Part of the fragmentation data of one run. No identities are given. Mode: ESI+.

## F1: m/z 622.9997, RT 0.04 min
{"MZ": [289.944,290.930,331.953,333.946,351.958,352.944,353.954,373.964,393.970,395.966,413.977,415.972,455.987,457.983,475.995,477.990,478.991,540.006,541.007,558.017,559.021],
 "intensity": [7,5,11,4,8,4,5,4,22,7,16,13,20,7,21,37,5,100,13,32,5]}

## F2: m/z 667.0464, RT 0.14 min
{"MZ": [477.991,540.009,622.029,623.032,624.037],
 "intensity": [5,12,100,14,3]}

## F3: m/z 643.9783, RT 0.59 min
{"MZ": [301.033,308.979,319.186,333.960,406.748,410.763,481.702,497.755,516.763,526.703,535.344,602.031,639.989],
 "intensity": [98,91,88,100,82,78,81,79,85,100,88,85,78]}

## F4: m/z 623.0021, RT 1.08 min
{"MZ": [269.936,274.929,289.945,291.937,329.957,331.949,351.958,353.952,373.965,393.968,413.975,415.972,416.964,455.987,457.990,475.993,477.989,478.984,540.005,541.011,558.018],
 "intensity": [5,5,7,6,5,12,10,6,4,21,13,12,4,21,5,22,36,6,100,12,32]}

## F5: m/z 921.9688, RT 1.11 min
{"MZ": [151.049,322.847,622.001,644.035,693.954,707.384,789.957,841.928],
 "intensity": [75,96,93,79,74,77,100,74]}

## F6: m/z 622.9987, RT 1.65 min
{"MZ": [269.938,289.943,291.942,331.954,351.960,352.944,393.973,413.978,415.978,455.989,457.982,475.995,477.990,478.979,540.007,541.009,558.017],
 "intensity": [5,7,5,11,9,5,21,16,15,23,5,21,38,5,100,13,34]}

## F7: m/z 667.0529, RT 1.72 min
{"MZ": [198.951,267.915,269.937,472.995,540.008,558.029,622.026,623.040],
 "intensity": [4,3,3,4,11,4,100,16]}

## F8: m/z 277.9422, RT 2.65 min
{"MZ": [149.061,166.946,170.956,173.020,201.167,202.957,208.900,219.055,226.911,227.913,242.900,244.921,244.968,245.890,245.920,246.928,261.969,262.884,262.933,263.944,264.933],
 "intensity": [5,5,5,6,5,6,25,6,22,6,6,40,5,5,5,6,6,7,100,7,9]}

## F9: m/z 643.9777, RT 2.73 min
{"MZ": [301.096,358.786,429.754,561.853,602.036,620.755],
 "intensity": [50,47,45,60,100,49]}

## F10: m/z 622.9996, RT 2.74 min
{"MZ": [289.942,291.939,331.954,333.949,351.961,353.955,393.970,413.976,415.972,455.986,457.984,475.992,477.989,478.986,540.005,541.010,558.016],
 "intensity": [8,5,13,6,10,6,24,15,16,22,7,22,41,5,100,10,36]}

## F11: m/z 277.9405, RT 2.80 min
{"MZ": [102.060,124.089,181.129,201.043,206.119,207.936,208.901,214.914,221.093,223.895,226.911,226.961,227.913,228.903,236.906,242.888,242.927,244.921,246.931,260.935,262.935,263.942],
 "intensity": [6,8,6,6,6,5,10,5,8,5,5,6,6,7,12,5,6,29,5,20,100,6]}

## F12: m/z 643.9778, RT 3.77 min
{"MZ": [331.967,393.977],
 "intensity": [100,40]}

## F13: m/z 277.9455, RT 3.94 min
{"MZ": [153.082,188.020,188.932,193.948,204.799,208.907,213.924,226.892,226.913,226.936,236.902,241.004,241.963,244.922,260.939,260.976,261.915,262.935,263.934,264.925],
 "intensity": [7,7,6,8,7,25,6,5,9,7,11,6,5,21,7,9,6,100,7,8]}

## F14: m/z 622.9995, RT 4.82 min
{"MZ": [289.944,290.926,331.954,333.952,351.960,353.958,393.971,395.966,413.978,415.971,455.986,457.984,475.993,477.988,478.988,540.007,541.009,558.017],
 "intensity": [6,4,10,5,7,6,19,4,15,17,17,5,19,35,5,100,11,35]}

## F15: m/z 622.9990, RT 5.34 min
{"MZ": [269.937,289.945,290.926,291.939,331.954,351.960,393.970,395.964,413.976,415.973,455.987,457.983,475.994,477.988,540.005,541.012,558.016],
 "intensity": [5,8,5,5,10,9,21,5,14,12,23,6,23,41,100,10,31]}

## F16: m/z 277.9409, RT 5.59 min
{"MZ": [158.077,179.114,226.915,244.922,246.921,260.939,260.973,262.934,263.929,264.933],
 "intensity": [8,5,23,42,6,7,7,100,9,24]}

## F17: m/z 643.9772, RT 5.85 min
{"MZ": [265.084,558.007],
 "intensity": [44,100]}

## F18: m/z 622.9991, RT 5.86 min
{"MZ": [269.938,289.940,331.952,351.960,353.955,373.962,393.970,413.977,415.971,455.986,457.982,475.994,477.988,478.992,540.005,541.008,558.017],
 "intensity": [4,7,14,8,5,5,19,14,17,25,6,26,37,5,100,11,36]}

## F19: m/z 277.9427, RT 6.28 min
{"MZ": [107.084,187.129,208.902,210.086,219.052,226.910,230.012,244.149,244.895,244.923,244.983,245.916,246.888,254.956,258.880,258.958,260.951,262.932,263.932,264.867,264.929,268.954],
 "intensity": [6,6,8,7,5,20,8,5,7,46,7,5,5,6,5,6,10,100,19,5,8,5]}

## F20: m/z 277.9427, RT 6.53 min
{"MZ": [124.081,174.919,181.029,190.879,208.909,221.078,224.939,226.911,236.906,243.202,244.886,244.923,262.934,263.935],
 "intensity": [6,6,7,7,15,6,7,12,6,5,7,25,100,6]}

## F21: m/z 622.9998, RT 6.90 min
{"MZ": [269.935,289.943,291.940,329.955,331.954,351.958,353.956,393.969,413.975,415.971,455.987,457.982,475.993,477.989,478.985,540.006,541.006,558.016,559.021],
 "intensity": [5,5,5,6,10,8,4,19,14,13,21,7,24,40,5,100,12,33,6]}

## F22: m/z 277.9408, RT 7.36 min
{"MZ": [151.047,178.075,202.870,208.901,214.907,225.956,226.915,244.922,245.924,246.153,260.940,260.966,262.933,263.853],
 "intensity": [8,8,5,21,7,7,23,29,12,7,5,5,100,6]}

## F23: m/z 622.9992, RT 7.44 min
{"MZ": [289.943,331.953,333.948,351.958,353.954,393.969,395.967,413.974,415.972,455.988,457.981,475.994,477.988,540.005,541.009,558.016],
 "intensity": [6,14,5,10,5,21,5,14,13,20,8,23,36,100,8,32]}

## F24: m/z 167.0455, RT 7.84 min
{"MZ": [96.972,115.004,119.941,123.002,133.015,134.011,135.025,143.995,150.925,151.022,152.027,153.021,156.994],
 "intensity": [6,23,8,10,77,11,10,6,9,100,20,10,11]}

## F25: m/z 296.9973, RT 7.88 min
{"MZ": [142.999,158.955,181.111,194.938,204.952,205.941,208.922,222.952,224.932,229.005,234.124,237.217,238.975,240.870,240.964,241.965,242.939,246.867,251.170,256.977,257.932,258.975,259.975,260.952,261.955,266.964,282.978,283.965],
 "intensity": [6,6,7,7,9,9,7,21,10,7,6,5,8,6,60,14,27,5,8,9,6,100,15,41,6,5,6,6]}

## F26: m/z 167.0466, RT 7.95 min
{"MZ": [106.025,123.966,133.009,150.030,151.022],
 "intensity": [34,34,32,25,100]}

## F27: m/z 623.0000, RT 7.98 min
{"MZ": [269.936,287.946,289.944,290.927,331.954,351.960,393.969,395.965,413.975,415.973,455.986,457.981,475.995,477.989,478.992,540.005,541.008,558.016],
 "intensity": [4,4,6,5,12,10,21,5,14,16,18,6,24,36,5,100,10,36]}

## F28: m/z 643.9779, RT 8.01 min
{"MZ": [150.065,253.856,305.085,332.883,403.752,425.725,448.214,472.234,517.982,521.050,526.116,539.989,577.762,600.175,602.018,603.024],
 "intensity": [50,40,37,35,40,35,44,38,33,38,37,33,32,42,86,100]}

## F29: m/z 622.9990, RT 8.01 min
{"MZ": [269.936,287.945,289.943,291.939,329.958,331.952,351.961,353.955,393.970,395.964,413.976,415.972,455.986,457.981,475.992,477.988,478.985,540.006,541.009,558.015],
 "intensity": [5,4,8,4,5,13,8,5,24,5,13,14,22,7,21,40,5,100,10,35]}

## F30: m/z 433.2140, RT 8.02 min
{"MZ": [103.122,136.112,163.127,164.108,165.109,195.127,221.140,221.160,222.149,223.152,223.990,249.159,250.138,250.183,252.096,257.000,260.093,265.162,267.167,275.885,313.117,319.363,326.960,385.178,387.195,388.179,389.183,390.172],
 "intensity": [7,5,5,4,6,4,4,5,13,14,4,20,7,4,4,4,5,4,9,4,4,7,5,4,100,58,22,5]}

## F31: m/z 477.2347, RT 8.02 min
{"MZ": [129.103,141.100,153.099,164.047,166.125,189.041,190.124,191.105,250.136,260.046,266.175,276.156,294.172,295.178,316.117,339.231,348.783,363.173,384.859,386.203,414.200,415.201,418.187,432.147,432.205,433.206,469.194,475.245],
 "intensity": [6,5,6,6,5,5,6,14,5,5,7,9,16,5,6,6,5,9,6,9,6,6,12,5,100,23,6,8]}

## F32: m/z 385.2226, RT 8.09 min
{"MZ": [127.088,155.079,161.090,169.130,175.038,193.038,197.004,210.919,214.051,215.137,216.144,229.018,238.054,256.130,268.967,272.160,273.163,280.892,289.018,290.942,295.102,307.131,313.844,359.244,365.857,367.861],
 "intensity": [14,17,6,8,6,7,7,5,7,100,9,6,6,6,6,16,5,7,6,7,7,6,7,8,8,5]}

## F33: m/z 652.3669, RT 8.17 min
{"MZ": [147.076,169.129,176.909,179.117,197.129,198.131,213.160,227.106,244.127,244.283,245.128,282.223,304.681,310.212,376.914,381.046,381.288,410.282,438.876,440.249,441.253,459.798,477.035,490.855,525.883,542.756,577.913,622.019],
 "intensity": [9,13,5,5,4,9,33,5,100,5,14,7,5,19,4,5,13,6,5,14,5,5,4,4,4,4,4,7]}

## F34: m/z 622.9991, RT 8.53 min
{"MZ": [287.949,289.944,290.924,291.939,311.947,329.956,331.953,333.949,351.959,353.955,373.966,391.974,393.970,413.976,415.973,455.985,457.983,475.994,477.990,478.988,540.005,541.009,558.015],
 "intensity": [4,8,4,5,4,5,12,4,11,6,4,4,21,16,14,22,8,23,40,6,100,13,31]}

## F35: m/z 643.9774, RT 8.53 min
{"MZ": [155.081,207.122,245.022,259.092,290.989,317.039,331.125,335.824,343.910,369.909,372.966,373.807,426.942,434.408,441.930,500.173,503.268,528.852,562.015,577.258,602.041,623.034],
 "intensity": [49,38,40,40,55,43,47,42,41,45,42,46,46,46,38,42,42,39,44,48,100,39]}

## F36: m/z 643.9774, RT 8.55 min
{"MZ": [258.093,307.981,325.871,354.034,369.048,377.084,380.969,394.869,405.905,407.076,425.936,429.413,431.830,435.902,440.060,462.175,468.044,479.800,492.882,501.995,518.009,518.982,553.755,560.271,582.008,599.964,602.022,627.042],
 "intensity": [31,30,24,36,22,25,20,36,21,21,29,35,22,24,33,22,26,21,21,27,21,29,25,22,26,22,100,24]}

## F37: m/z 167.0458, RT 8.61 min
{"MZ": [102.972,133.013,149.099,150.043,150.997,151.024,151.072,152.020],
 "intensity": [12,43,9,8,9,100,6,29]}

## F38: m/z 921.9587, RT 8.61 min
{"MZ": [269.045,395.381,580.188,622.028,632.357,644.009,678.991,683.110,724.475,727.955,737.620,800.514],
 "intensity": [27,46,27,100,31,46,31,30,31,45,31,28]}

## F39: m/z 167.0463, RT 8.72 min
{"MZ": [115.002,126.029,127.079,131.997,133.014,141.055,149.045,151.023,151.093,152.025,154.953,156.997,167.048],
 "intensity": [9,8,8,15,44,9,16,100,15,17,10,20,15]}

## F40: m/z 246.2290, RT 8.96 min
{"MZ": [98.062,102.067,112.047,123.081,143.004,154.070,172.108,174.856,181.124,188.998,189.095,195.114,202.218,215.028,228.232,228.892,229.197],
 "intensity": [9,11,11,8,13,11,11,8,10,8,10,8,19,11,100,10,8]}

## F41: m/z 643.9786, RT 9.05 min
{"MZ": [138.074,182.962,191.067,197.128,206.018,231.052,268.897,307.955,320.900,327.146,362.932,371.953,399.946,405.008,415.235,415.978,418.871,421.090,422.952,446.849,458.716,459.937,477.020,527.695,552.889,567.877,592.163,602.024],
 "intensity": [42,28,26,37,41,33,42,28,29,27,29,27,33,52,27,35,26,27,27,27,32,28,29,28,27,35,27,100]}

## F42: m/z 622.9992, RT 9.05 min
{"MZ": [269.936,287.947,289.943,291.941,331.954,351.962,373.967,393.970,413.978,415.970,416.962,455.986,457.980,475.993,477.989,540.007,541.010,558.016,559.020],
 "intensity": [4,5,7,5,11,6,4,21,15,13,5,22,6,18,35,100,12,35,5]}

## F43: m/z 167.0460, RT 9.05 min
{"MZ": [105.014,115.004,116.982,122.028,133.015,134.012,135.023,151.024,152.026,153.024,154.982],
 "intensity": [4,12,5,4,45,7,6,100,20,9,4]}

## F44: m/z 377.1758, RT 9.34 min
{"MZ": [98.960,103.006,107.053,124.037,135.082,136.083,171.029,173.094,189.088,197.003,203.076,209.115,212.076,247.930,263.120,264.980,271.018,285.096,292.003,308.019,323.163,331.192],
 "intensity": [6,5,5,6,100,12,5,5,5,5,5,53,5,5,5,5,5,7,8,8,4,5]}

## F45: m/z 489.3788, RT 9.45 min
{"MZ": [109.103,123.115,137.075,166.058,191.020,191.107,222.043,253.091,256.945,283.116,307.064,318.811,355.009,356.040,358.838,369.278,372.295,383.715,411.028,426.339,440.724,444.349,445.358,446.346,449.943,450.906,456.343,472.398],
 "intensity": [5,6,6,5,5,5,5,4,4,5,5,6,6,4,4,4,5,5,4,11,6,100,16,7,4,5,5,6]}

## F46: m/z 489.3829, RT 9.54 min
{"MZ": [121.030,156.974,176.073,197.127,202.969,203.037,206.986,208.086,214.937,231.001,238.038,244.934,252.977,257.018,294.993,314.888,327.089,354.970,426.248,426.347,435.254,443.920,444.015,444.299,444.348,445.348,446.356,469.255],
 "intensity": [7,8,5,7,6,5,6,7,6,6,5,8,5,7,6,7,6,7,8,11,8,5,6,7,100,50,16,7]}

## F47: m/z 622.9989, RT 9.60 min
{"MZ": [125.991,289.943,290.927,329.957,331.952,333.948,351.958,373.965,393.970,395.972,413.978,415.971,455.989,457.985,475.993,477.988,478.988,540.006,541.011,558.015],
 "intensity": [6,9,5,5,12,6,13,6,16,5,15,13,16,8,24,43,6,100,16,41]}

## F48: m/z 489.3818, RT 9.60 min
{"MZ": [115.075,135.079,135.116,169.063,175.025,186.111,191.111,203.063,209.121,226.026,262.948,263.027,267.089,277.079,281.069,288.265,306.999,312.055,348.975,396.154,428.357,444.351,445.349,446.352,447.337],
 "intensity": [6,6,6,5,7,4,7,5,7,4,4,6,4,5,5,7,4,6,4,4,4,100,24,10,6]}

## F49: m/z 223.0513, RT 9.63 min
{"MZ": [95.088,105.070,111.039,124.107,135.042,148.956,156.971,165.028,167.056,168.950,169.034,169.085,171.010,175.023,176.109,186.959,189.041,191.003,197.024,207.030,208.024,209.010,210.022],
 "intensity": [30,25,19,20,42,19,20,27,51,25,57,19,21,19,19,24,20,48,37,66,23,100,21]}

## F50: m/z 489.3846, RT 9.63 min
{"MZ": [142.984,159.053,161.067,169.061,173.080,216.122,241.157,247.163,249.064,251.170,253.978,257.093,281.995,315.119,327.228,351.008,352.381,360.995,364.903,371.288,426.331,444.346,445.347,446.356,487.271],
 "intensity": [5,5,5,6,6,4,4,5,4,4,5,6,4,4,5,4,4,4,4,4,5,100,22,11,4]}

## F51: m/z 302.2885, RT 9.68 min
{"MZ": [102.098,106.087,125.099,134.941,141.083,178.873,183.106,187.137,201.926,220.906,237.222,239.130,244.932,257.038,265.135,268.974,284.292],
 "intensity": [17,44,26,21,20,19,21,19,21,22,19,29,22,27,24,27,100]}

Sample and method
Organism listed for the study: Colostethus panamansis
MS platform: maXis
Sample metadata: setting: ventral skin; extract: ethyl acetate; medium: R2A broth
Title: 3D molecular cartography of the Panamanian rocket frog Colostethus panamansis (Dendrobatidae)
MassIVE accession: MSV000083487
